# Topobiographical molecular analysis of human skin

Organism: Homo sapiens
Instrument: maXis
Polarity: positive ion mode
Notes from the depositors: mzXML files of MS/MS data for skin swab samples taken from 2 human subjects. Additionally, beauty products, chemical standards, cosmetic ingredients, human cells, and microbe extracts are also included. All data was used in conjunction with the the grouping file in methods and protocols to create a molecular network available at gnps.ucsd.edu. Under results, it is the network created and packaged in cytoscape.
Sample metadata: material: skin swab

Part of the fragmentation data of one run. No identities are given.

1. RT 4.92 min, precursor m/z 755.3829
456.199 45
455.209 45
405.099 49
374.201 48
271.178 48
253.156 78
211.156 54
195.115 100
179.085 45
154.081 46
143.085 89
135.083 55
131.083 53
129.068 59

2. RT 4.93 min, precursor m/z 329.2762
327.193 22
312.228 23
294.282 13
200.200 16
184.178 12
151.111 12
149.060 84
147.075 40
133.100 15
130.050 100
129.067 31
105.035 23
98.986 33
91.054 15

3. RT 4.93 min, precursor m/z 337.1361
335.221 100
335.180 28
321.215 28
321.170 26
263.072 18
239.973 31
212.157 18
207.096 17
200.032 19
193.136 21
187.145 18
179.108 20
145.108 16
123.079 18

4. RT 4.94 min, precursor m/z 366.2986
349.255 30
348.253 100
288.108 6
278.173 8
243.098 7
239.143 5
212.127 8
210.112 9
207.101 7
170.080 5
156.061 9
137.138 5
135.084 6
119.086 8

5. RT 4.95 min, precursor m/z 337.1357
335.219 100
335.180 46
299.181 34
297.212 43
260.052 32
257.146 32
253.125 35
222.153 32
211.092 43
197.127 39
170.126 34
163.132 35
121.062 31
107.084 61

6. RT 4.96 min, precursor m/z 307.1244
305.182 88
291.196 100
291.168 78
289.184 59
288.149 50
259.204 66
245.179 71
233.129 85
217.111 53
193.122 59
191.110 74
187.142 48
137.059 64
118.077 55

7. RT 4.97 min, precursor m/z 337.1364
335.217 100
335.180 32
331.238 30
283.215 26
275.162 28
234.028 26
229.070 25
213.087 25
203.095 26
193.160 28
158.974 28
131.093 25
109.100 26
105.069 25

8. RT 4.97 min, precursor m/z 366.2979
349.253 33
348.252 100
348.184 23
347.233 36
336.907 26
329.182 22
306.245 22
281.154 25
243.096 23
237.109 23
205.112 22
185.132 23
160.107 22
123.081 31

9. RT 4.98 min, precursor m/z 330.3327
312.292 10
295.283 17
294.279 67
293.205 18
277.261 14
264.269 16
178.101 7
169.124 21
149.092 8
149.059 100
148.125 8
125.096 12
119.082 11
105.032 25

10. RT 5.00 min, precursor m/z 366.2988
364.217 11
349.256 22
348.251 100
344.106 7
292.196 7
259.148 7
242.131 7
232.225 6
210.114 16
203.180 8
197.034 6
170.080 7
150.143 7
149.129 9

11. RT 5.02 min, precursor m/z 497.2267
495.264 52
443.323 41
314.681 38
261.143 65
261.111 100
259.096 38
252.133 42
245.185 37
237.074 35
221.106 39
191.071 35
151.070 38
131.086 38
114.007 38

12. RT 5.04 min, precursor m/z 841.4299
839.468 73
837.395 73
744.466 70
541.239 80
492.162 67
481.223 100
386.183 67
261.164 67
229.082 70
195.126 70
159.119 67
155.070 67
123.082 67
91.053 67

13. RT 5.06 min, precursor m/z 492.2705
399.143 11
342.109 13
341.100 45
265.108 23
207.067 11
193.087 52
163.075 11
150.064 10
149.060 100
149.024 9
123.083 9
117.091 63
106.035 11
105.033 56

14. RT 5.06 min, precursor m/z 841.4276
839.370 53
542.257 62
541.249 81
481.218 50
418.493 49
279.185 53
221.131 54
206.107 76
205.098 58
192.087 47
191.088 46
183.115 100
131.088 71
95.048 57

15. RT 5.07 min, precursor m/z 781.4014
430.232 53
277.165 47
265.146 47
232.137 47
223.147 46
221.129 60
199.108 46
157.099 58
131.083 68
129.074 51
117.066 100
111.061 46
105.077 53
95.048 46

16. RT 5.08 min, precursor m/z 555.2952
513.139 31
495.224 55
381.271 34
337.106 39
205.089 35
145.101 89
143.084 29
142.987 38
132.100 34
131.085 100
119.087 42
117.070 40
105.069 42
95.087 29

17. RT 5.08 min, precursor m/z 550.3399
476.271 15
475.235 14
474.241 26
473.235 100
353.192 15
337.099 28
293.172 18
234.157 21
233.152 79
174.135 28
173.133 90
131.084 34
129.068 20
117.068 40

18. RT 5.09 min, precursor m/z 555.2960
553.231 39
521.339 73
495.227 100
475.230 39
338.101 41
337.102 52
243.155 40
233.079 43
173.133 48
145.102 63
135.078 49
131.084 68
117.069 39
105.070 50

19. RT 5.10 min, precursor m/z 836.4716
759.353 62
700.325 48
699.322 100
676.784 30
481.208 36
459.240 35
399.211 30
339.203 30
289.179 32
239.139 30
220.122 37
139.072 36
129.067 28
100.060 44

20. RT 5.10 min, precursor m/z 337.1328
335.219 100
318.193 19
317.177 17
293.241 19
291.184 16
235.012 17
208.104 18
205.120 16
183.089 17
143.063 19
133.095 18
124.992 18
107.089 19
105.037 16

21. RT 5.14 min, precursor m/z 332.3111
279.233 23
267.066 8
261.221 8
252.133 7
203.123 7
150.060 10
149.059 100
120.086 7
109.098 11
105.033 19
104.917 8
95.087 7
93.074 7
92.915 7

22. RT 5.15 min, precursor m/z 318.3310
316.320 100
300.289 64
285.106 16
282.282 76
265.068 18
264.268 16
205.157 15
185.121 18
150.057 14
149.060 24
133.102 17
123.117 17
115.052 19
106.038 18

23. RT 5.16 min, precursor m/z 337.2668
335.220 100
321.233 34
320.231 35
315.122 31
305.176 31
276.120 34
275.209 35
254.094 34
224.081 32
212.070 45
190.059 35
169.049 42
105.069 58
104.067 42

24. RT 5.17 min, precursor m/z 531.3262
411.181 6
397.199 8
307.118 4
263.128 14
261.112 3
243.099 3
235.147 6
135.081 3
133.065 14
120.088 7
119.085 100
111.045 3
107.084 4
103.054 3

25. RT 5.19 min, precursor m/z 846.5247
843.349 4
842.344 6
438.196 5
437.194 53
434.187 4
433.242 7
432.237 27
417.212 7
416.216 30
415.211 100
281.137 7
135.081 17
119.086 38
104.061 3

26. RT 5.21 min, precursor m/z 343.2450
325.204 10
307.217 10
247.200 9
228.130 15
209.152 13
204.088 9
191.080 10
171.104 15
164.077 13
163.075 100
156.987 9
153.125 9
137.093 9
105.033 54

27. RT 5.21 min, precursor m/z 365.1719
363.267 100
362.235 55
348.253 43
333.152 47
327.190 66
323.218 40
276.149 48
255.100 41
250.103 48
247.203 45
225.064 40
204.182 43
153.098 45
105.070 41

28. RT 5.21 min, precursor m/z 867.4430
609.255 66
568.249 73
464.269 68
453.171 66
447.217 100
415.205 66
411.199 68
365.209 83
258.106 71
186.134 66
169.101 63
167.085 63
129.071 88
93.076 68

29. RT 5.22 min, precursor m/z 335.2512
333.322 52
333.204 91
312.192 52
293.149 55
275.203 100
259.735 61
245.188 52
191.996 57
154.931 59
150.062 68
149.064 89
111.080 52
109.094 50
105.033 77

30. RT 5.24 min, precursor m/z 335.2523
333.206 50
319.251 39
319.191 45
301.185 37
251.205 39
241.157 35
227.115 37
219.135 35
205.123 47
151.110 44
150.062 77
149.058 100
105.071 34
105.035 58

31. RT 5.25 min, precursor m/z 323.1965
321.203 65
321.109 100
312.207 4
305.178 5
259.161 8
253.147 5
238.147 5
234.117 5
219.129 5
179.114 5
135.115 4
132.065 4
127.081 4
116.059 4

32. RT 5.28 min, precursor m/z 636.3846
561.280 13
559.275 100
499.252 25
320.194 17
319.188 40
259.169 60
199.149 30
157.099 22
145.100 17
142.077 17
129.071 29
125.094 15
119.087 34
116.061 13

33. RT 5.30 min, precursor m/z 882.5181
866.411 29
865.402 86
656.445 23
601.228 24
355.204 36
321.180 23
309.191 25
289.193 21
221.185 24
219.155 21
173.082 43
155.071 100
139.070 21
111.042 44

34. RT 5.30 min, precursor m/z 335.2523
333.198 80
317.206 40
294.133 43
280.052 52
247.094 47
241.195 43
233.114 50
221.105 38
216.116 38
199.069 38
153.095 68
151.072 43
150.062 85
149.059 100

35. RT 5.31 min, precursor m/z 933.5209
931.405 100
930.371 33
764.779 27
554.778 25
473.193 35
417.716 26
403.212 24
344.316 23
243.125 24
241.102 28
177.100 26
155.069 22
137.075 24
122.040 27

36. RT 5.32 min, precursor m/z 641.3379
639.335 72
638.399 77
262.066 63
259.171 100
257.091 65
253.166 67
170.107 65
159.111 63
158.105 65
143.084 100
129.068 85
121.042 65
117.072 65
111.042 63

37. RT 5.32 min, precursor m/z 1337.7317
1333.644 90
1068.817 80
1039.194 83
761.352 93
625.220 83
502.200 90
484.276 77
433.208 100
358.216 90
285.163 80
239.145 80
205.117 93
183.066 97
150.082 83

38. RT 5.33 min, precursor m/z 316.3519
281.244 7
263.237 8
245.224 9
237.160 5
237.102 6
220.137 4
173.121 5
161.133 4
150.065 11
149.060 100
145.101 4
121.108 5
106.086 8
105.033 31

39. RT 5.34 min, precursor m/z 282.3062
265.143 58
264.278 35
253.283 31
252.269 100
235.171 31
226.169 32
169.015 29
163.084 30
145.048 29
135.119 31
125.060 58
123.113 29
110.007 32
91.055 30

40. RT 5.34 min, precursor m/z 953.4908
653.279 100
593.275 82
454.556 91
443.731 91
411.223 74
322.125 88
243.140 85
237.133 76
209.135 76
173.103 71
149.063 91
143.085 91
141.094 71
95.052 76

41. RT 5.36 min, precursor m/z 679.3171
640.400 7
367.181 7
367.146 8
366.137 30
365.135 100
363.227 8
363.180 6
338.109 16
337.104 59
238.994 6
229.049 8
215.127 9
149.058 8
105.035 8

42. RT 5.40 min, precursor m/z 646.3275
337.105 100
333.151 2
332.149 9
316.125 6
315.122 36
151.065 1
150.062 8
149.060 89
106.038 2
105.033 14

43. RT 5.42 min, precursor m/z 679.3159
677.425 6
677.351 7
523.334 7
367.135 8
366.137 56
365.189 16
365.135 100
338.107 9
337.104 55
230.978 5
215.019 6
207.136 6
164.087 6
163.074 5

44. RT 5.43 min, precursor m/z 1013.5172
833.361 59
812.379 68
713.314 94
653.291 77
594.261 58
593.269 100
533.261 58
221.134 64
219.120 76
217.105 76
216.084 56
205.098 59
143.088 61
105.068 91

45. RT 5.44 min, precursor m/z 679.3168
677.407 5
675.413 5
471.308 5
379.231 5
372.137 4
367.145 8
366.142 36
365.194 6
365.135 100
341.161 7
339.113 7
338.106 12
337.105 60
161.104 4

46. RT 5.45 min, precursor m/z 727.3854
725.230 38
646.313 57
547.248 37
345.205 36
307.156 33
226.169 45
225.162 100
197.133 37
169.103 38
155.084 45
141.070 35
133.100 55
119.089 40
105.069 44

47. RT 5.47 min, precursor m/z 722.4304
646.312 48
645.313 100
465.255 13
405.224 40
347.210 15
346.210 14
345.205 35
285.182 37
225.163 22
223.150 17
157.099 20
141.067 20
107.084 14
105.070 13

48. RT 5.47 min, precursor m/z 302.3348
285.294 34
284.292 100
269.213 20
266.280 14
265.185 9
247.169 11
189.087 10
183.052 8
170.162 8
167.108 9
165.094 10
133.107 8
111.120 10
106.054 9

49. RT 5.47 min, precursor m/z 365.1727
359.133 31
349.259 35
341.131 36
331.260 31
324.087 27
323.119 100
311.157 27
289.189 27
243.095 30
192.103 32
168.109 30
166.117 28
149.063 33
136.921 28

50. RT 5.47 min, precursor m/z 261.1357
259.282 100
259.120 39
259.091 41
220.122 43
203.181 51
189.122 41
173.116 47
171.105 39
159.114 57
155.080 55
147.081 39
145.101 41
123.114 41

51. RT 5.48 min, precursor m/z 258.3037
242.239 32
240.269 29
240.231 55
235.125 33
209.193 29
193.124 31
181.158 28
167.079 31
163.074 100
148.120 28
147.114 27
137.133 44
135.112 32
105.032 26

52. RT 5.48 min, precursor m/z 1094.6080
919.388 58
837.389 42
799.362 84
680.311 40
619.285 41
559.266 53
417.240 64
237.126 41
219.121 45
217.123 47
207.119 100
205.099 51
169.100 80
105.070 59

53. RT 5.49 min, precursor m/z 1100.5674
1097.523 42
1040.452 51
979.404 66
919.395 47
860.367 42
859.376 56
800.360 54
799.345 100
739.332 61
680.310 50
679.312 58
357.219 44
181.098 37
131.083 49

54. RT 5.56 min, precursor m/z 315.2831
299.257 7
279.229 18
263.233 5
246.235 5
179.179 7
179.143 5
177.166 6
171.101 5
151.109 5
150.065 13
149.060 100
135.116 5
125.094 5
105.032 45

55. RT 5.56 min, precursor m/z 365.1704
349.226 64
343.689 61
321.247 69
305.108 97
267.162 97
233.074 64
211.115 61
209.113 100
187.094 61
175.136 67
147.115 61
125.096 58
113.075 69
93.068 58

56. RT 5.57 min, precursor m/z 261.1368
259.158 47
259.117 100
259.094 44
171.139 60
156.975 42
129.059 76
123.079 44
119.088 42
111.011 42
83.085 44

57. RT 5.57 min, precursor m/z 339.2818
337.237 13
337.105 100
317.180 3
285.220 3
257.168 4
257.075 3
233.135 3
213.096 3
200.131 4
167.064 3
163.074 5
161.049 3
159.971 3
137.011 4

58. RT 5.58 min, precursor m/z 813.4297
809.381 33
763.801 29
573.263 36
453.220 48
312.200 34
311.196 38
252.183 34
251.177 100
213.128 25
197.133 28
196.121 26
181.101 33
157.104 28
93.071 43

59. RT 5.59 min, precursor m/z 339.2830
337.105 100
321.223 5
319.170 5
307.189 5
305.178 5
299.162 4
277.089 6
275.218 5
221.151 5
171.118 5
163.074 5
141.075 4
105.898 6
105.035 6

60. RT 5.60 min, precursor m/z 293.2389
291.191 49
275.202 86
249.221 32
241.123 36
223.131 100
205.006 32
151.111 90
149.097 31
149.026 31
133.106 30
123.081 31
121.067 42
109.102 32
91.052 61

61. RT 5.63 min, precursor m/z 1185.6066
1181.547 49
1126.459 38
1125.471 48
1066.451 40
1065.448 100
1006.428 59
1005.425 69
946.425 37
945.408 47
886.390 54
885.381 63
825.371 45
765.339 55
705.329 46

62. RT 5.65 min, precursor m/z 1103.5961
1101.459 22
1100.472 100
1099.516 18
1099.453 60
1043.478 28
980.411 17
979.052 18
860.373 18
679.328 17
620.273 20
619.303 18
574.617 17
555.283 19
261.131 17

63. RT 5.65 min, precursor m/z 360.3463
344.231 8
341.213 8
319.166 8
297.132 10
289.223 8
233.220 8
164.078 28
163.076 100
151.109 8
120.088 8
106.038 15
105.079 8
105.033 30
104.069 9

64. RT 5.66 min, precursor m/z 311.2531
295.228 9
294.215 10
293.211 100
263.143 8
257.120 10
239.979 9
239.130 9
225.186 9
171.097 8
167.105 10
164.157 9
143.053 8
137.051 9
129.093 9

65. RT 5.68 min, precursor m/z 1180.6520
1125.472 94
1065.461 100
1043.484 49
1006.418 70
1005.436 75
945.404 93
885.383 69
826.358 49
645.298 52
383.235 61
225.134 58
219.122 81
183.111 57
173.095 63

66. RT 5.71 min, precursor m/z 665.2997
447.698 7
352.122 31
351.121 100
339.115 11
337.103 77
261.111 16
243.165 7
225.088 6
209.137 6
209.118 7
197.013 6
187.093 7
135.080 10
109.100 6

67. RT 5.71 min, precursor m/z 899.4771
813.297 46
659.295 59
539.263 48
479.248 54
338.221 100
337.215 74
277.193 46
224.149 46
197.135 54
195.113 45
181.097 58
169.101 80
143.083 58
117.069 43

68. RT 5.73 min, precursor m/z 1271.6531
1268.575 46
1267.568 39
1211.513 100
1153.497 34
1152.485 63
1151.490 89
1092.482 54
1091.463 65
1031.448 68
971.421 32
851.369 32
791.367 32
131.084 43
117.068 32

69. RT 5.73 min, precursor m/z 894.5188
819.402 30
818.395 61
817.387 100
517.275 42
457.256 48
337.213 53
277.191 44
249.162 27
221.134 26
195.117 35
179.085 36
169.107 30
155.084 33
93.071 26

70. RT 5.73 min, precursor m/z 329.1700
310.207 10
293.207 12
287.127 10
273.072 12
193.119 15
187.072 10
163.074 21
151.115 15
150.065 10
149.060 100
131.084 9
121.101 9
119.050 14
105.034 58

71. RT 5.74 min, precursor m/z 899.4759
896.450 53
895.443 52
849.835 53
818.377 69
719.333 44
659.295 69
599.284 60
337.215 100
277.197 93
169.098 53
167.085 88
160.121 56
156.094 49
143.083 58

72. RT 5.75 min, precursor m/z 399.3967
397.276 3
383.291 4
321.208 3
309.186 3
298.301 5
297.297 19
296.294 100
245.151 3
159.079 3
131.089 3
124.080 3
109.112 3
109.098 4
107.047 3

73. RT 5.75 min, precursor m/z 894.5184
818.402 71
817.383 100
517.276 64
337.215 66
277.191 86
195.113 51
193.099 68
187.110 51
170.106 51
141.066 50
131.088 51
129.069 55
105.068 49
93.072 51

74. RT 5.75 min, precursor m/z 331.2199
314.216 5
301.041 5
296.104 6
295.236 5
235.061 5
207.210 5
150.060 5
149.059 100
145.065 6
125.988 5
119.016 5
105.034 24
95.085 4
94.074 4

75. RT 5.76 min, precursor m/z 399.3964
389.660 10
321.137 8
297.298 45
296.294 100
295.230 8
269.969 10
252.079 9
219.082 10
208.121 8
187.112 9
181.155 8
160.054 9
115.956 8
105.031 11

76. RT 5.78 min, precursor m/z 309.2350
307.092 23
293.198 13
292.199 31
291.195 100
274.190 12
273.186 15
263.200 25
245.191 17
179.107 16
165.093 21
153.091 26
109.101 15
109.029 14
108.021 13

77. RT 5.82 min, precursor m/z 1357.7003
1355.603 43
1353.607 62
1352.619 39
1299.542 59
1298.548 60
1297.536 63
1239.525 48
1238.522 78
1237.525 100
1178.517 52
1177.501 58
1118.506 41
1117.479 41
937.408 40

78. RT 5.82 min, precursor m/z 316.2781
314.047 6
295.086 5
280.142 6
203.121 5
201.111 5
189.130 5
168.894 5
151.109 7
150.062 11
149.059 100
148.927 6
107.056 6
106.046 10
105.034 34

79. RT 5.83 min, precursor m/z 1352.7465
1297.533 100
1238.525 48
1237.534 98
1178.509 36
1177.500 30
1117.468 33
1057.445 39
675.338 32
377.225 28
299.189 35
255.115 32
223.139 29
173.094 35
169.096 38

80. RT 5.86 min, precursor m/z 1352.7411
1298.538 78
1297.551 100
1238.543 84
1237.518 80
1177.506 99
1117.491 55
735.378 42
615.340 47
435.267 51
333.171 47
256.123 57
253.159 50
223.111 70
107.049 43

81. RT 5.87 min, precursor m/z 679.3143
578.752 8
521.884 8
497.276 8
391.207 8
368.698 7
368.181 7
367.142 8
366.137 28
365.134 100
339.112 8
338.107 10
337.105 71
243.144 8
147.118 8

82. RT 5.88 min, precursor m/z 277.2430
261.224 45
254.059 38
221.158 36
195.138 100
181.122 49
177.170 50
165.129 58
163.150 37
159.115 79
149.134 55
137.135 49
125.130 59
123.118 38
107.083 39

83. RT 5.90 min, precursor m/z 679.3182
677.334 5
643.413 2
411.203 2
367.135 3
366.139 10
365.136 60
351.690 3
339.116 4
338.203 3
338.108 18
337.237 2
337.105 100
333.250 2
317.176 4

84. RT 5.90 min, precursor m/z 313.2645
277.211 10
224.137 8
219.194 8
183.181 8
167.108 8
167.069 19
166.974 7
151.114 10
150.066 20
149.060 100
149.034 9
137.060 7
106.038 8
105.032 40

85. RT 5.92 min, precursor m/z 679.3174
677.361 3
366.140 10
365.135 54
339.110 7
338.107 23
337.238 3
337.198 3
337.104 100
335.220 3
282.156 3
232.135 3
163.076 3
117.070 4
99.040 3

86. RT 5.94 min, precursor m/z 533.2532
531.362 26
531.318 16
504.147 19
503.134 18
413.226 13
364.117 13
363.133 22
362.128 100
341.070 13
324.277 13
261.108 24
195.102 13
163.077 18
105.035 15

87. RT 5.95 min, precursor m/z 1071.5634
1067.502 68
1066.494 41
891.396 54
833.362 55
832.383 59
831.366 59
772.351 100
771.361 68
390.250 57
389.247 70
221.138 48
207.117 46
128.058 65
117.068 48

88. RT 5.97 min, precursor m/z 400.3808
398.228 67
355.149 100
341.269 97
327.266 64
321.240 64
319.120 67
303.240 75
226.860 61
199.139 61
159.087 75
158.083 61
149.058 69
125.061 61
108.093 61

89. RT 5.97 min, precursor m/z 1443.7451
1440.681 35
1385.592 41
1384.572 33
1383.593 100
1324.558 27
1323.562 32
1264.543 31
1263.535 23
1203.521 34
1147.545 27
1144.484 23
761.377 26
403.227 22
145.103 26

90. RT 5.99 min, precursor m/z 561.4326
555.343 74
553.361 100
552.870 52
518.994 23
496.797 27
495.260 23
345.203 31
277.181 21
254.141 24
233.187 35
189.163 20
133.083 32
121.062 28
115.061 18

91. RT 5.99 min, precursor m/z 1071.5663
1069.489 46
1068.501 51
1067.629 48
1067.503 65
891.398 100
771.353 72
591.284 46
509.281 52
449.266 66
329.224 63
273.157 60
262.169 48
155.090 51
143.086 45
